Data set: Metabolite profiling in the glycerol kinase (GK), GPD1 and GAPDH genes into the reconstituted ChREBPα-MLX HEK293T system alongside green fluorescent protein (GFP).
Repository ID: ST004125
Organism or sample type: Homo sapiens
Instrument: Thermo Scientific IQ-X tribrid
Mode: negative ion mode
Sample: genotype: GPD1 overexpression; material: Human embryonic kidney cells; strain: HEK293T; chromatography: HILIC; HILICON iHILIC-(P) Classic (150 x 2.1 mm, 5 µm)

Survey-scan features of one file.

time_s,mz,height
909,732.658,3.4e4
909,509.759,3.3e4
909,694.664,3.1e4
909,529.751,3.1e4
909,546.766,3.0e4
909,204.902,2.3e4
909,125.981,2.2e4
909,198.963,1.8e4
909,513.756,1.8e4
911,586.701,2.3e5
911,304.869,1.5e5
911,285.875,1.4e5
911,626.694,1.1e5
911,708.639,9.5e4
911,506.754,9.5e4
911,456.776,9.1e4
911,156.952,9.0e4
911,588.700,8.4e4
911,564.719,7.3e4
911,642.668,7.3e4
911,358.857,6.7e4
911,548.746,6.4e4
911,457.776,5.2e4
911,830.577,5.0e4
911,442.781,4.9e4
911,628.692,4.5e4
911,463.779,4.2e4
911,480.794,3.7e4
911,395.808,3.7e4
911,325.846,3.5e4
911,282.888,3.2e4
911,686.657,3.2e4
911,748.632,2.8e4
911,391.818,2.8e4
911,566.718,2.8e4
911,832.576,2.8e4
911,426.807,2.7e4
911,562.740,2.5e4
911,220.874,2.5e4
911,116.954,2.0e4
911,764.606,2.0e4
911,287.873,1.9e4
911,306.867,1.9e4
911,304.888,1.9e4
911,716.626,1.8e4
911,224.883,1.8e4
911,425.785,1.8e4
911,343.840,1.8e4
911,409.811,1.7e4
911,403.794,1.7e4
911,288.875,1.6e4
911,468.760,1.5e4
911,585.718,1.4e4
912,320.843,2.4e5
912,520.730,2.3e5
912,602.675,1.8e5
912,301.849,1.2e5
912,180.952,1.1e5
912,318.864,8.5e4
912,341.841,8.2e4
912,522.728,8.0e4
912,194.908,7.1e4
912,236.918,7.1e4
912,604.674,7.0e4
912,114.980,7.0e4
912,724.613,6.7e4
912,423.787,6.3e4
912,158.970,5.4e4
912,357.815,5.3e4
912,322.842,5.1e4
912,163.937,5.0e4
912,219.903,4.8e4
912,285.854,4.6e4
912,846.551,4.3e4
912,141.955,3.8e4
912,472.750,3.6e4
912,644.666,3.3e4
912,479.753,3.3e4
912,726.612,3.2e4
912,702.632,3.1e4
912,848.550,2.9e4
912,496.768,2.9e4
912,862.525,2.8e4
912,545.725,2.6e4
912,341.820,2.6e4
912,660.640,2.5e4
912,203.908,2.4e4
912,864.524,2.3e4
912,407.792,2.2e4
912,303.847,2.0e4
912,280.850,2.0e4
912,561.699,1.9e4
912,484.734,1.9e4
912,216.916,1.8e4
912,447.785,1.7e4
912,404.826,1.7e4
912,304.849,1.6e4
912,606.672,1.5e4
912,444.780,1.5e4
912,463.758,1.5e4
